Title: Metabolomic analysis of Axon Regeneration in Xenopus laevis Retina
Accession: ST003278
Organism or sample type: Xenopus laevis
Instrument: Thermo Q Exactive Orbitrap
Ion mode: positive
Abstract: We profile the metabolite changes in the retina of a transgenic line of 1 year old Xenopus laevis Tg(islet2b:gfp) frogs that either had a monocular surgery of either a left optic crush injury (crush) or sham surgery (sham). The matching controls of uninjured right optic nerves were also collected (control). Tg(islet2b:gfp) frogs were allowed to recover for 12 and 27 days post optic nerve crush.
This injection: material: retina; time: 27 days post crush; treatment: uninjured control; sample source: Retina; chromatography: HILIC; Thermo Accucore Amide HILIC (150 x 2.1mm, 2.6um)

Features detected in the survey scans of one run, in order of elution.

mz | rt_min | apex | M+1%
342.1009 | 2.33 | 3.7e5 | -
449.3476 | 2.33 | 3.7e5 | -
340.2571 | 2.33 | 3.6e5 | -
550.3493 | 2.33 | 3.6e5 | -
550.6271 | 2.33 | 3.6e5 | -
108.0809 | 2.33 | 3.5e5 | -
206.1019 | 2.33 | 3.5e5 | -
128.1432 | 2.33 | 3.5e5 | -
696.4364 | 2.33 | 3.5e5 | -
354.2840 | 2.33 | 3.4e5 | -
129.1385 | 2.33 | 3.4e5 | -
391.1924 | 2.33 | 3.4e5 | -
116.1434 | 2.33 | 3.4e5 | -
481.2605 | 2.33 | 3.4e5 | -
615.3258 | 2.33 | 3.3e5 | -
75.0940 | 2.33 | 3.3e5 | -
482.4040 | 2.33 | 3.3e5 | -
394.3520 | 2.33 | 3.3e5 | -
117.1024 | 2.33 | 3.2e5 | -
359.2215 | 2.33 | 3.2e5 | -
560.4143 | 2.33 | 3.2e5 | -
393.2849 | 2.33 | 3.2e5 | -
278.2323 | 2.33 | 3.2e5 | -
99.0556 | 2.33 | 3.1e5 | -
438.3780 | 2.33 | 3.1e5 | -
122.0964 | 2.33 | 3.1e5 | -
570.4561 | 2.33 | 3.1e5 | -
174.1486 | 2.33 | 3.1e5 | -
796.5398 | 2.33 | 3.0e5 | -
465.2606 | 2.33 | 3.0e5 | -
342.2112 | 2.33 | 3.0e5 | -
210.1332 | 2.33 | 3.0e5 | -
179.0349 | 2.33 | 3.0e5 | -
85.0765 | 2.33 | 3.0e5 | -
121.0163 | 2.33 | 3.0e5 | -
625.3911 | 2.33 | 2.9e5 | -
178.1223 | 2.33 | 2.9e5 | -
94.0654 | 2.33 | 2.9e5 | -
240.9666 | 2.33 | 2.9e5 | -
340.3567 | 2.33 | 2.9e5 | -
283.1744 | 2.33 | 2.9e5 | -
286.3097 | 2.33 | 2.7e5 | -
303.1408 | 2.33 | 2.7e5 | -
541.2608 | 2.33 | 2.6e5 | -
484.3832 | 2.33 | 2.6e5 | -
526.4300 | 2.33 | 2.6e5 | -
659.3514 | 2.33 | 2.5e5 | -
424.3621 | 2.33 | 2.5e5 | -
479.0943 | 2.33 | 2.5e5 | -
376.3564 | 2.33 | 2.5e5 | -
202.1799 | 2.33 | 2.4e5 | -
200.2369 | 2.33 | 2.4e5 | -
190.1070 | 2.33 | 2.4e5 | -
669.4167 | 2.33 | 2.3e5 | -
452.5177 | 2.33 | 2.3e5 | -
512.4144 | 2.33 | 2.3e5 | -
87.7046 | 2.33 | 2.2e5 | -
106.0653 | 2.33 | 2.2e5 | -
552.3462 | 2.33 | 2.2e5 | -
336.3101 | 2.33 | 2.1e5 | -
474.2903 | 2.33 | 2.1e5 | -
556.4403 | 2.33 | 2.1e5 | -
498.3990 | 2.33 | 2.1e5 | -
460.3103 | 2.33 | 2.0e5 | -
466.4092 | 2.33 | 2.0e5 | -
542.4246 | 2.33 | 2.0e5 | -
120.0808 | 2.33 | 2.0e5 | -
354.4084 | 2.33 | 2.0e5 | -
408.3673 | 2.33 | 2.0e5 | -
614.4825 | 2.33 | 2.0e5 | -
460.2679 | 2.33 | 2.0e5 | -
366.3205 | 2.33 | 2.0e5 | -
557.1776 | 2.33 | 2.0e5 | -
72.0814 | 2.33 | 1.9e5 | -
594.3751 | 2.33 | 1.9e5 | -
454.3725 | 2.33 | 1.9e5 | -
95.0608 | 2.45 | 2.5e6 | -
228.2682 | 2.45 | 2.4e6 | 15
353.1446 | 2.45 | 2.4e6 | 32
141.1384 | 2.45 | 2.4e6 | -
81.0453 | 2.45 | 2.3e6 | 6
240.1801 | 2.45 | 2.3e6 | 11
79.9903 | 2.45 | 2.1e6 | -
105.1106 | 2.45 | 2.1e6 | -
532.3833 | 2.45 | 2.1e6 | 21
123.0791 | 2.45 | 2.0e6 | -
432.2794 | 2.45 | 2.0e6 | 21
118.0864 | 2.45 | 2.0e6 | -
328.2323 | 2.45 | 1.9e6 | 14
180.0587 | 2.45 | 1.9e6 | -
100.1124 | 2.45 | 1.9e6 | -
576.4094 | 2.45 | 1.8e6 | 37
130.1590 | 2.45 | 1.8e6 | -
340.3930 | 2.45 | 1.7e6 | 24
212.1489 | 2.45 | 1.7e6 | -
312.3618 | 2.45 | 1.7e6 | 19
488.3572 | 2.45 | 1.6e6 | 26
620.4355 | 2.45 | 1.6e6 | 37
111.0919 | 2.45 | 1.6e6 | -
118.1228 | 2.45 | 1.6e6 | -
318.2786 | 2.45 | 1.5e6 | 27
132.1018 | 2.45 | 1.5e6 | -
196.2057 | 2.45 | 1.5e6 | 13
182.1901 | 2.45 | 1.4e6 | 9
313.3206 | 2.45 | 1.4e6 | 22
270.2787 | 2.45 | 1.4e6 | -
566.3443 | 2.45 | 1.4e6 | 27
388.3929 | 2.45 | 1.3e6 | 20
610.3705 | 2.45 | 1.3e6 | 30
195.1224 | 2.45 | 1.3e6 | -
349.1825 | 2.45 | 1.3e6 | 14
277.1135 | 2.45 | 1.3e6 | 20
314.3047 | 2.45 | 1.3e6 | 22
144.9820 | 2.45 | 1.3e6 | -
308.2424 | 2.45 | 1.2e6 | 18
348.3253 | 2.45 | 1.2e6 | 19
133.0759 | 2.45 | 1.2e6 | -
102.1280 | 2.45 | 1.2e6 | -
285.2895 | 2.45 | 1.1e6 | -
522.3183 | 2.45 | 1.1e6 | 24
476.3055 | 2.45 | 1.1e6 | 27
312.2890 | 2.45 | 1.1e6 | 14
272.2577 | 2.45 | 1.1e6 | 15
664.4617 | 2.45 | 1.0e6 | 48
365.1566 | 2.45 | 1.0e6 | -
251.1849 | 2.45 | 1.0e6 | -
654.3966 | 2.45 | 1.0e6 | 33
87.1003 | 2.45 | 1.0e6 | -
296.2941 | 2.45 | 9.9e5 | -
208.1176 | 2.45 | 9.8e5 | -
296.2426 | 2.45 | 9.8e5 | -
271.2739 | 2.45 | 9.7e5 | 15
127.1230 | 2.45 | 9.6e5 | -
366.2914 | 2.45 | 9.6e5 | 28
313.1980 | 2.45 | 9.1e5 | -
270.3149 | 2.45 | 9.0e5 | -
195.1489 | 2.45 | 8.9e5 | -
321.1303 | 2.45 | 8.9e5 | -
299.3053 | 2.45 | 8.8e5 | -
331.2084 | 2.45 | 8.7e5 | -
97.0764 | 2.45 | 8.7e5 | -
444.3310 | 2.45 | 8.5e5 | 26
215.1251 | 2.45 | 8.4e5 | -
258.2786 | 2.45 | 8.4e5 | -
82.0531 | 2.45 | 8.3e5 | -
114.1108 | 2.45 | 8.3e5 | -
478.2923 | 2.45 | 8.2e5 | -
374.3409 | 2.45 | 8.1e5 | 26
393.2085 | 2.45 | 7.9e5 | -
277.1044 | 2.45 | 7.9e5 | -
153.1384 | 2.45 | 7.9e5 | -
91.0545 | 2.45 | 7.9e5 | -
114.1279 | 2.45 | 7.8e5 | -
597.3389 | 2.45 | 7.8e5 | 27
242.2837 | 2.45 | 7.7e5 | -
116.1071 | 2.45 | 7.6e5 | -
698.4228 | 2.45 | 7.6e5 | 49
338.2601 | 2.45 | 7.6e5 | -
239.1484 | 2.45 | 7.5e5 | -
520.3318 | 2.45 | 7.2e5 | 18
553.3127 | 2.45 | 7.2e5 | 29
336.2736 | 2.45 | 7.1e5 | -
493.3125 | 2.45 | 7.1e5 | 34
268.2113 | 2.45 | 7.1e5 | -
250.2008 | 2.45 | 7.0e5 | -
708.4879 | 2.45 | 6.9e5 | 50
354.4086 | 2.45 | 6.8e5 | 28
146.9801 | 2.45 | 6.8e5 | -
409.1825 | 2.45 | 6.8e5 | -
244.1904 | 2.45 | 6.7e5 | -
158.1538 | 2.45 | 6.6e5 | -
233.0782 | 2.45 | 6.6e5 | -
372.2583 | 2.45 | 6.5e5 | -
198.0974 | 2.45 | 6.5e5 | -
472.3624 | 2.45 | 6.4e5 | 27
132.0031 | 2.45 | 6.3e5 | -
220.0899 | 2.45 | 6.3e5 | -
453.2087 | 2.45 | 6.1e5 | -
631.2997 | 2.45 | 5.9e5 | -
336.2365 | 2.45 | 5.9e5 | -
387.0864 | 2.45 | 5.7e5 | -
371.0915 | 2.45 | 5.6e5 | -
330.3148 | 2.45 | 5.6e5 | -
641.3645 | 2.45 | 5.4e5 | -
155.1177 | 2.45 | 5.3e5 | -
193.1333 | 2.45 | 5.2e5 | -
302.2838 | 2.45 | 5.1e5 | -
449.2864 | 2.45 | 5.1e5 | -
148.0966 | 2.45 | 5.1e5 | -
119.1180 | 2.45 | 5.1e5 | -
483.2473 | 2.45 | 4.8e5 | -
527.2735 | 2.45 | 4.8e5 | 40
228.2319 | 2.45 | 4.8e5 | -
675.3260 | 2.45 | 4.8e5 | -
587.2736 | 2.45 | 4.8e5 | -
255.1562 | 2.45 | 4.8e5 | -
186.1850 | 2.45 | 4.7e5 | -
564.3576 | 2.45 | 4.7e5 | -
119.0855 | 2.45 | 4.6e5 | -
350.1662 | 2.45 | 4.6e5 | -
